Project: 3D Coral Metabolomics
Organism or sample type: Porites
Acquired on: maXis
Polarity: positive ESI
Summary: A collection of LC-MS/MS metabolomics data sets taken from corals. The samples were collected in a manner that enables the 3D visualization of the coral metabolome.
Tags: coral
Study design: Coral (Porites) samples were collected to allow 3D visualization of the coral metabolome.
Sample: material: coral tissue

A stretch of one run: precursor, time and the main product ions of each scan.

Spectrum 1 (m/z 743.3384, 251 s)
over 20%: 743.3394, 413.1640, 248.0940, 500.2090. 5 to 20%: 335.9485, 158.0299, 337.1009, 656.0248, 308.9010, 660.1503, 395.2363, 497.0153, 666.2319, 508.7884, 377.1772, 393.0341, 324.7661, 349.1638, 343.1774, 621.8445, 740.4180, 338.1017, 369.2317, 701.2691, 709.4042, 668.2653, 739.9962, 169.1269.

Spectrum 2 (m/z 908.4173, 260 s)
over 20%: 908.4150. 5 to 20%: 357.0642, 148.0738, 287.1704, 445.1813, 845.5306, 291.1219, 242.0399, 630.7840, 726.1530, 342.2667, 601.3400, 338.1381, 363.0201, 444.1165, 540.3037, 565.0236, 203.0498, 568.1797, 313.1742, 500.2244, 407.2493, 578.2798, 602.0471, 661.0493, 770.8197, 663.6993, 235.1281.

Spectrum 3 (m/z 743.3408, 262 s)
over 20%: 743.3419, 413.1858. 5 to 20%: 341.1735, 417.1008, 210.0121, 500.2173, 355.1736, 501.2238, 621.2002, 557.0336, 414.1635, 157.0293, 481.1342, 603.1111, 664.2832, 154.0442, 360.0720, 168.0299, 335.1288, 366.1479, 389.2560, 482.6509, 620.8931, 168.0479, 167.0623, 337.2359, 479.2027, 500.1558.

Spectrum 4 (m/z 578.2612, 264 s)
over 20%: 578.2603, 335.1311, 413.1798, 414.1842, 248.0958, 415.1980. 5 to 20%: 163.0464, 249.0906, 165.0844, 307.8919, 335.1680, 207.0665, 372.9422, 151.0192, 105.0586, 446.0121, 173.0297, 292.1302, 209.1514, 275.1911, 133.0705, 343.1498, 418.1690, 136.0801, 352.1155, 127.0714, 293.1198, 407.9838.

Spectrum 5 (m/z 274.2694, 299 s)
over 20%: 274.2670, 256.2581. 5 to 20%: 121.0553, 230.2400, 182.0699, 117.0597, 150.1338, 211.0562, 163.1083, 183.0261, 131.0418, 257.2589, 159.1038, 93.0512, 119.0751, 132.0725, 241.0297, 102.0804, 106.0742, 190.0692, 195.1706, 207.8913, 175.1044, 212.2275, 200.0948. up to 5%: 215.1422, 200.1989.

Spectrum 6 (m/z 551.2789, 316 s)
over 20%: 551.2809, 337.1078, 143.0146, 259.0863. 5 to 20%: 99.0321, 219.1700, 176.0737, 79.0442, 332.1622, 214.1110, 476.8248, 158.0497, 173.1237, 117.9820, 409.1930, 234.9664, 140.0558, 140.1429, 548.4245, 426.9338, 309.0265, 367.2134, 385.1405, 333.1593, 528.7174, 545.9229, 114.1100, 128.0616.

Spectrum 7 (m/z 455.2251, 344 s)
over 20%: 337.1582, 241.1002, 455.2265, 338.1573, 341.1460, 237.1047. 5 to 20%: 223.0902, 241.1315, 142.0487, 115.0613, 123.0629, 327.1383, 193.0793, 351.1165, 132.9398, 308.9288, 203.0498, 77.0209, 163.1057, 101.0505, 135.0732, 159.0687, 393.1246, 121.0881, 140.0630, 112.0635, 165.9387, 210.1733.

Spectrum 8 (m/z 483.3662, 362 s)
over 20%: 483.3609, 337.1156, 481.2677, 89.9306, 201.0860, 121.0957, 124.1128. 5 to 20%: 329.2634, 106.0555, 204.1477, 229.1705, 134.1023, 103.0227, 180.0690, 424.1950, 405.2675, 104.0950, 197.0721, 253.1249, 161.0885, 122.0307, 121.0576, 229.0772, 290.0581, 357.1771, 286.2416, 312.1519, 181.0334.

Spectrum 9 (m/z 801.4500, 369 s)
over 20%: 801.4501. 5 to 20%: 781.4887, 353.2727, 744.4255. up to 5%: 79.8878, 519.3069, 262.1537, 377.1575, 389.1732, 350.1076, 646.3456, 229.0980, 362.2421, 576.1201, 655.3724, 273.1465, 423.2697, 639.4555, 167.0699, 441.1845, 538.0233, 767.3793, 264.9816, 321.1363, 536.8849, 585.2406, 350.0407, 433.1338.

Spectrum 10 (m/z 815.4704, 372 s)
over 20%: 815.4666. 5 to 20%: 516.2635, 527.2747, 311.1225, 538.1346, 556.2740, 697.3735, 217.1472, 472.2828, 595.3013, 606.2838, 759.1096, 317.0778, 368.2355, 388.0060, 457.1220, 449.2720, 498.2881, 589.0128, 675.4999, 794.4967, 339.1407, 341.2049, 427.2178, 516.6837, 365.1597, 716.4955, 557.1558.

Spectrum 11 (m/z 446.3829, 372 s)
over 20%: 446.3814. 5 to 20%: 113.9551, 144.0986, 170.0900, 214.1229, 340.1885, 258.9075, 265.2765, 268.0715, 119.0427, 247.1200, 151.1318, 97.0949, 157.0941, 107.0694, 185.0786, 131.0783, 154.0048, 225.1437, 285.0320, 240.0278, 110.0981, 159.0512, 145.0572, 197.1107, 372.0408, 148.9669, 149.0906.

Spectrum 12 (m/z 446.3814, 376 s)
over 20%: 446.3836, 144.0917, 100.1004. 5 to 20%: 190.0966, 158.9008, 105.0546, 111.0326, 307.1182, 203.1405, 264.1734, 171.1026, 123.1092, 270.1912, 322.0741, 112.9809, 212.0654, 343.2457, 358.2259, 142.0819, 198.9603, 348.2135, 411.2347, 234.1051, 236.1383, 103.0429, 150.9973, 197.1837, 212.1059.

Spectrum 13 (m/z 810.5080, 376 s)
over 20%: 793.4897, 794.4890, 190.0796, 680.3950, 275.1674, 681.4080. 5 to 20%: 134.0846, 358.2041, 795.4916, 652.4066, 162.1069, 236.1841, 162.0786, 666.9299, 310.2161, 355.2036, 633.3915, 420.7789, 727.2947, 163.0846, 427.0944, 325.0385, 385.2111, 389.2569, 332.9347, 358.1620, 387.1566, 203.0339.

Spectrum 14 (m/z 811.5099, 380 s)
over 20%: 793.4886, 190.0805, 275.1716, 680.4027, 794.4877, 682.4254, 681.3959. 5 to 20%: 795.4987, 749.4846, 519.3171, 520.3254, 276.1687, 652.4042, 436.2680, 640.2453, 712.4227, 323.1952, 361.2354, 391.3019, 584.0105, 809.5126, 387.2112, 691.0931, 244.1196, 254.0967, 467.1500, 515.2610, 663.0389.

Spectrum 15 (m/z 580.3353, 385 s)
over 20%: 580.3352. 5 to 20%: 363.2224, 265.1465, 224.1558, 246.1032, 240.0961, 480.2820, 377.1451, 475.2465, 446.2258, 135.0732. up to 5%: 164.0608, 390.1605, 246.1469, 281.0954, 367.2670, 364.2313, 291.1745, 152.0562, 336.2254, 191.0516, 266.1497, 101.0985, 367.1859, 577.1325, 316.0978, 180.0343, 578.3796.

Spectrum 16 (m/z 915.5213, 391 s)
over 20%: 915.5167. 5 to 20%: 686.4324, 887.7488, 509.0792, 721.2165, 207.0778, 210.1468, 327.1992, 380.1514, 913.2855, 551.2557, 426.2521, 391.2189, 424.1452, 199.0274, 390.2601, 807.2454, 824.3466, 896.5383, 834.0432, 385.2340, 555.2187, 651.3481, 787.7048, 173.1237, 745.3041, 470.0598, 894.5355.

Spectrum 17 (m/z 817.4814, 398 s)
over 20%: 817.4864. 5 to 20%: 446.2400, 815.4708, 372.7697, 797.4942, 815.5167, 447.2422, 265.1502, 524.2618, 424.2564, 500.1714. up to 5%: 101.0426, 487.2037, 693.3530, 752.1425, 223.0605, 394.3161, 791.3479, 371.1616, 724.4565, 448.2408, 407.1574, 407.2095, 759.0055, 365.2179, 468.3769, 498.1772, 532.1840.

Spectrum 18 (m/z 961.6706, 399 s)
over 20%: 553.3949, 554.3965, 961.6722, 794.5753, 142.0768, 241.1855, 114.0804, 795.5868, 313.2147, 522.3725, 440.3072. 5 to 20%: 523.3721, 796.5662, 539.3937, 109.0886, 378.3090, 186.1076, 446.2423, 365.2771, 281.8056, 442.8898, 682.2947, 386.3048, 667.4781, 524.3660, 611.2860, 163.1057, 182.1112.

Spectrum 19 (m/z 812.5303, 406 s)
over 20%: 795.4985, 682.4125, 190.0789, 796.5172, 162.0826, 683.4041, 275.1654, 191.0823, 797.5031, 683.4354. 5 to 20%: 276.1765, 363.2609, 438.2898, 654.4259, 190.1148, 634.4205, 178.1161, 599.3884, 179.0752, 521.3266, 163.0909, 401.2461, 751.2155, 133.0544, 85.0989, 186.1131, 696.4127, 213.1523.

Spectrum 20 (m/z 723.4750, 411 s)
over 20%: 373.2311, 374.2389. 5 to 20%: 375.2536, 200.0216, 379.0903, 449.0922, 183.0933, 224.1363, 319.1551, 100.0079, 401.2141, 456.2125, 674.2184, 356.2269, 242.9778, 199.1088, 640.6425, 721.2329, 256.8068, 147.0054, 149.0759, 362.2439, 441.2597, 145.0905, 347.0568, 280.1661, 304.0980, 342.2114.

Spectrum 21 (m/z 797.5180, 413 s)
over 20%: 190.0780, 684.4328, 797.5114, 365.2777, 162.0843, 275.1690, 656.4286, 366.2841, 685.4363. 5 to 20%: 399.1756, 272.1573, 383.2824, 433.2320, 191.0789, 299.2404, 686.4362, 412.2433, 169.1259, 275.2074, 358.2525, 582.3547, 400.2036, 593.2515, 67.0957, 383.1462, 666.2579, 257.1385, 308.7719.

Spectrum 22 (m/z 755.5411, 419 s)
over 20%: 389.2653, 371.2528, 390.2646, 387.2244. 5 to 20%: 393.2299, 372.2603, 409.2090, 349.2733, 329.2038, 355.2182, 357.2405, 388.2351, 405.2508, 541.1956, 208.1118, 248.7631, 667.4221, 387.2562, 307.1841, 149.0103, 223.1225, 273.2450, 386.1807, 328.1384, 283.1754, 339.1988, 371.3368, 703.4191.

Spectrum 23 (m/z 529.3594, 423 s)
over 20%: 529.3629, 499.3509, 467.3230. 5 to 20%: 497.3339, 468.3418, 328.2393, 500.3372, 104.0969, 220.0818, 359.1894, 511.5626, 267.2906, 417.9005, 260.0952, 330.2411, 126.0403, 203.0355, 242.1325, 331.9955, 416.2781, 385.1717, 471.1855, 221.0872, 246.0240, 130.0445, 191.0899, 324.1248, 272.9657.

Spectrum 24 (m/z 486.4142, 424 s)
over 20%: 486.4153. 5 to 20%: 131.0795, 315.1619, 135.1100, 121.0902, 325.9957, 409.2935, 83.0733, 117.0543, 125.0712, 317.2295, 195.0981, 141.0646, 156.0789, 178.9368, 279.7867, 383.4063. up to 5%: 142.0580, 298.9236, 97.0850, 337.1625, 153.0685, 233.1295, 300.2653, 199.1031, 239.1258, 152.0151, 171.0218.

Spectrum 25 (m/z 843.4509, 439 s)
over 20%: 843.4460, 841.4276. 5 to 20%: 357.2331, 488.6698, 338.0539, 427.1788, 133.0888, 256.8259, 708.1917, 841.0393, 521.5838, 235.1250, 332.2566, 391.2467, 142.9379, 323.1237, 136.0383, 720.2030, 810.6042, 115.0613, 669.2878, 164.9198, 344.2333, 507.2870, 172.0295, 297.1872, 307.2228, 312.9740.

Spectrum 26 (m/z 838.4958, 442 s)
over 20%: 357.2002, 109.0512, 339.1936, 749.4361, 375.2148, 785.4359, 183.0943, 393.2251, 768.4443, 731.4060, 750.4249, 767.4338, 201.1054, 83.0345, 301.1710, 135.0349, 349.2368, 133.0887, 347.1924, 713.4071, 357.2422, 705.4446, 175.1070, 137.0629, 153.0385, 175.1306, 623.3047, 732.4368.

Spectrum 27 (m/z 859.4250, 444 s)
over 20%: 859.4224. 5 to 20%: 168.0297, 239.0860, 842.4119, 450.2079, 413.1919, 445.0259, 666.4521, 464.1099, 137.0396, 326.7321, 450.1680, 786.2944, 816.4158, 164.9260, 485.0556, 625.9802, 349.1264, 616.9659, 347.1791, 355.2071, 428.2863, 526.3206, 533.3902, 263.1564, 553.2816, 459.0788, 156.9794.

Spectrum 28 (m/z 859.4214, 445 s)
over 20%: 859.4202. 5 to 20%: 347.1890, 366.9278, 382.2163, 337.2867, 794.5263, 583.2706, 575.0756, 711.5971, 304.2228, 314.0827, 211.0300, 487.1680, 654.2664, 367.2058, 415.2957, 548.2989, 601.0472, 317.1552, 371.2586, 385.1913, 480.8398, 786.3666, 337.1042, 504.3451, 710.2720, 816.4383, 140.0605.

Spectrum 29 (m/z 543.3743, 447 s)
over 20%: 543.3744, 511.3532, 317.1784, 335.1936, 513.3712, 108.0321, 269.0246, 111.0313, 194.9964. 5 to 20%: 512.3428, 178.0736, 82.9338, 541.3295, 390.8220, 263.0951, 177.0537, 225.0628, 516.3306, 105.0851, 142.9243, 273.0478, 216.1608, 399.2834, 225.1582, 336.1872, 254.1155, 189.0426, 417.9127.

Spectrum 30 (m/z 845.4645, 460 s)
over 20%: 845.4645. 5 to 20%: 827.4601, 373.1989, 341.2046, 802.4767, 184.0684, 164.9098, 801.5952, 375.2298, 117.0532, 125.0778, 694.0173, 181.0760, 433.2223, 717.0538, 207.0935, 801.4810, 807.9821, 365.1138, 152.1035, 175.1043, 351.2394, 783.4474, 307.1146, 377.2248, 388.2641, 110.0542, 135.0639.

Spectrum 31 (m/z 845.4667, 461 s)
over 20%: 845.4651. 5 to 20%: 808.0032, 184.0547, 283.9317, 489.2584, 439.1746, 359.2080, 360.3015, 361.8313, 375.1100, 713.0237, 233.0747, 470.9177, 206.9948, 269.1657, 453.1559, 389.2239, 348.9812, 378.2351, 566.3089, 96.9068, 110.0103, 221.1521, 431.1623, 413.1915, 377.2433, 164.1099, 317.2506.

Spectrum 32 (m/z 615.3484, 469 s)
over 20%: 557.3862, 558.3898, 220.0885, 527.3801. 5 to 20%: 122.0964, 297.1663, 345.2567, 121.0879, 250.2449, 265.0978, 430.9186, 194.9980, 509.3121, 559.3862, 337.2055, 255.0732, 203.1713, 308.2928, 329.1977, 339.0191, 526.3539, 568.1883, 93.0606, 215.1855, 459.2954, 521.2109, 337.2717, 557.5065.

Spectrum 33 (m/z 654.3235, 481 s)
over 20%: 339.2852, 337.0992, 581.2456. 5 to 20%: 393.0859, 637.3022, 340.2837, 338.0279, 329.1760, 272.9819, 431.3685, 113.1308, 233.1414, 375.1484, 497.2314, 187.0224, 231.0426, 347.9792, 337.0170, 339.1211, 126.0669, 279.0987, 336.4144, 338.1595, 357.9318, 400.0677, 433.3319, 383.2309, 399.2173.

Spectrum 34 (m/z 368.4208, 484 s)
over 20%: 368.4218. 5 to 20%: 296.2967, 84.0711, 151.0949, 133.0864, 109.0989, 220.1983, 324.1928, 366.6612, 163.0954, 148.1089, 162.9837, 179.1576, 252.0819, 277.9245, 324.3484, 230.1010, 291.2337, 333.2246, 232.8442, 365.8812, 175.1490, 364.7110, 186.2079, 145.0857.

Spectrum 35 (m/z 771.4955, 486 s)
over 20%: 339.2850, 340.2919. 5 to 20%: 196.8654, 337.1017, 338.2511, 450.6754, 768.4146, 300.8066, 311.8143, 457.3508, 432.1288, 399.1500, 515.2604, 205.1627, 451.2369, 373.7715, 471.2371, 488.6915, 682.1281, 396.2811, 396.0819, 459.3724, 341.7921, 414.1863, 456.2844, 171.1050, 142.9314, 486.9396.

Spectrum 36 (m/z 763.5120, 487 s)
over 20%: 447.2043, 449.2057, 337.0985, 367.2706, 339.2869. 5 to 20%: 450.2107, 448.2208, 341.0797, 535.2191, 451.2165, 527.1146, 152.0103, 413.8994, 524.4844, 271.2651, 256.8177, 167.0288, 373.2685, 159.0712, 286.9211, 330.2414, 332.8656, 338.1198, 572.3333, 353.1682, 389.8325, 531.1568, 175.0675.

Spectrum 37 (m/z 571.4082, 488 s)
over 20%: 571.4082, 539.3747. 5 to 20%: 449.2168, 177.1041, 195.1177, 385.2637, 164.0719, 562.6917, 147.0415, 139.0671, 265.0237, 540.3564, 151.1121, 132.9787, 363.2246, 207.0608, 447.1923, 469.1771, 116.9155, 514.2326, 212.0913, 323.2595, 251.1644, 269.1269, 555.3690, 428.9737, 515.2383, 159.0386.

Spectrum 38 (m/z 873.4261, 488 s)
over 20%: 447.2068, 449.2049, 450.2077, 367.2833, 448.2124. 5 to 20%: 451.2130, 561.3392, 562.2156, 547.2755, 419.1899, 175.8496, 448.4012, 320.8978, 384.9574, 271.2618, 178.1108, 254.7689, 449.4781, 306.8673, 368.2850, 444.2129, 447.1265, 522.2787, 548.0059, 554.2921, 247.9956, 354.8214, 486.6550.

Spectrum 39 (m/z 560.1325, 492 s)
over 20%: 301.2065. 5 to 20%: 302.2076, 557.3777, 358.0694, 287.0118, 301.0499, 96.0729, 303.0582, 439.3468, 479.3543, 149.1122, 557.1501, 348.2872, 537.5528, 428.2943, 527.3743, 126.0179, 256.2080, 362.0281, 517.3563, 97.0517, 99.0301, 107.0342, 298.0650, 300.0638, 389.1873, 480.2121, 142.9242.

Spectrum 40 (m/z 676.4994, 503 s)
over 20%: 482.4570, 483.4573. 5 to 20%: 500.4706, 409.8609, 284.2907, 198.1786, 239.2674, 244.2096, 251.1644, 135.1078, 205.0717, 254.8196, 244.8593, 464.4406, 163.1412, 256.2494, 535.1362, 420.1306, 203.0526, 428.3521, 353.2989, 365.2973, 242.1264, 121.0946, 284.3274, 265.0916, 337.0926, 494.8457.

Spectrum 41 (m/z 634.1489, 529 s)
over 20%: 634.1519, 285.0048, 357.0693, 358.0647, 355.0714, 375.0948, 225.0659, 300.0641, 356.0643, 361.0516, 475.2299, 371.0942. 5 to 20%: 283.0482, 223.0444, 362.0343, 374.0829, 340.0377, 117.0552, 372.1745, 519.2662, 625.7511, 263.1337, 302.0554, 286.0145, 300.7653, 365.1971, 223.0639, 282.0546.

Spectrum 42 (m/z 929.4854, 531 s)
over 20%: 477.2347, 475.2395, 476.2422. 5 to 20%: 477.3082, 367.3123, 476.3067, 475.0900, 251.1800, 325.1815, 557.1737, 629.5010, 312.9281, 478.2439, 340.3750, 620.2535, 397.3134, 354.8960, 365.1135, 424.7227, 807.4376, 474.3450, 299.2846, 385.2887, 748.2158, 232.0925, 265.1077, 460.7667, 354.0277.

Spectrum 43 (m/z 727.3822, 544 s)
over 20%: 337.1003, 338.1044, 337.1554. 5 to 20%: 403.7466, 81.0561, 198.8587, 395.3436, 399.2734, 725.4835, 386.3549, 267.1217, 285.2164, 339.1104, 470.3360, 378.1659, 217.1470, 358.7715, 393.3281, 394.2842, 227.2034, 310.0234, 339.2355, 455.3468, 233.1721, 211.0330, 323.1380, 149.1221, 185.0704.

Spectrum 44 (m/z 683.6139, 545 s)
over 20%: 353.3014. 5 to 20%: 354.3025, 355.3033, 221.1315, 107.9577, 262.1318, 172.9406, 458.1462, 325.9239, 194.1109, 111.0031, 333.0468, 476.2388, 183.1927, 367.3085, 462.6931, 284.8034, 243.1761, 297.2764, 389.2751, 277.2190, 80.9326, 395.3169, 188.0789, 254.8148, 394.3116, 571.0211, 238.9629.

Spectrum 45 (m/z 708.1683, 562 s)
over 20%: 708.1679, 299.0659, 357.0696, 198.8622, 356.0726, 355.0675, 356.0471, 182.8837, 346.3205, 373.0825, 430.0823, 352.8210, 374.1059, 223.8122, 533.3722, 256.8179, 213.7710, 147.0031, 285.0081, 279.8935, 320.8517, 416.0986. 5 to 20%: 199.0585, 287.0088, 371.1632, 121.0904, 225.0690, 439.9874.

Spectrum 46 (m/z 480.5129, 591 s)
over 20%: 480.5140. 5 to 20%: 256.2589, 228.2237, 257.2612, 102.0843. up to 5%: 284.2892, 337.1054, 242.2804, 114.0761, 298.0860, 139.0638, 326.3350, 138.8985, 151.0609, 268.2375, 295.1781, 298.3538, 88.0644, 100.0617, 254.2869, 252.1485, 380.3806, 287.1873, 181.0761, 347.2016, 97.0596, 298.3194, 167.0308.

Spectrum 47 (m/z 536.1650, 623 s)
over 20%: 299.0578, 281.0467, 149.0351, 344.9760, 239.0897, 345.9837, 300.0598, 301.0537. 5 to 20%: 415.0369, 346.9759, 226.0349, 168.0446, 282.2659, 147.0535, 167.0452, 283.0333, 282.0433, 418.0466, 281.2964, 137.0837, 361.0263, 156.0317, 190.0058, 377.1109, 416.0382, 223.0603, 360.0134, 415.0318.

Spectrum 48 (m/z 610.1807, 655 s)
over 20%: 355.0661, 239.0901, 299.0544, 285.0045, 149.0340, 167.0401, 357.0666. 5 to 20%: 344.9782, 240.0827, 287.0055, 266.9981, 300.3034, 281.0524, 373.0749, 221.0794, 182.8968, 356.0647, 418.9925, 213.0070, 310.2987, 78.9964, 269.7173, 419.9877, 423.2940, 147.0559, 189.0425, 336.1157, 479.1672.

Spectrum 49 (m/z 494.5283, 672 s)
over 20%: 494.5291, 256.2656, 242.2369. 5 to 20%: 102.0844, 232.8990, 242.8509, 319.2227, 329.6926, 223.2593, 82.9357, 200.8494, 400.2076, 437.2478, 133.9687, 270.2690, 299.0374, 377.0381, 410.4127, 140.8971, 329.1838, 179.0886, 309.1001, 480.9185, 256.3165, 256.8164, 319.0771, 204.1703, 255.0038.

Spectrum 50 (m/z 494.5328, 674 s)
over 20%: 494.5328. 5 to 20%: 168.0407, 211.1003, 242.2372, 109.0932, 168.8457, 82.9316, 166.1338, 248.7767, 284.2939, 283.1097, 107.9541, 270.2673, 492.1407, 176.0533, 196.8691, 242.1986, 251.1150, 278.2075, 307.1471, 307.1088, 478.1952, 87.9621, 180.9911, 450.0574, 337.0904, 311.1667, 151.0345.

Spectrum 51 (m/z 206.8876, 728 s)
over 20%: 150.0560, 148.0771, 165.0987. 5 to 20%: 124.0720, 82.9339, 73.9804, 148.1115, 160.1059, 123.0673, 135.0824, 109.0284, 151.0681, 167.0880, 123.0474, 125.0647, 138.0843, 147.0633, 166.0693, 189.1084, 166.0437, 166.0872, 146.0621, 151.0926, 123.8802, 109.0571, 149.1051, 149.0686, 97.0498.

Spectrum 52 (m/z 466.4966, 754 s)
over 20%: 466.4968. 5 to 20%: 176.0630, 177.0966, 425.1651, 233.0960, 241.0232, 309.1696, 335.1614, 175.0858, 162.9964, 205.8809, 242.2477, 320.1252, 213.1056, 206.8878, 88.0586, 83.0769, 427.3116, 175.0358, 383.4024, 321.1717, 290.1490, 316.0868, 102.0783, 134.9945, 349.2079, 370.1484, 152.0494.

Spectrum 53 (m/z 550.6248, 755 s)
over 20%: 550.6257, 548.3317. 5 to 20%: 242.9274, 115.0758, 202.9726, 509.5326, 204.0560, 147.0104, 298.3254, 376.1879, 196.8592, 197.0741, 205.0371, 223.1248, 477.8005, 259.0695, 302.0724, 233.0182, 270.1248, 317.1231, 140.8990, 228.9138, 319.1931, 521.3142, 202.9924, 235.0328, 162.9883, 244.8522.

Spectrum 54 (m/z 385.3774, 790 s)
over 20%: 324.3233. 5 to 20%: 325.3271, 198.1056, 140.1004, 86.0902, 215.0951, 218.1263, 325.3592, 204.1103, 218.0939, 97.0869, 123.1068, 111.0470, 170.0637, 176.0714, 230.1430, 133.0611, 219.1286, 266.1540, 123.0715, 242.1539, 252.1180, 135.1030, 324.3894, 326.3268, 367.1939, 183.1011, 383.3359.
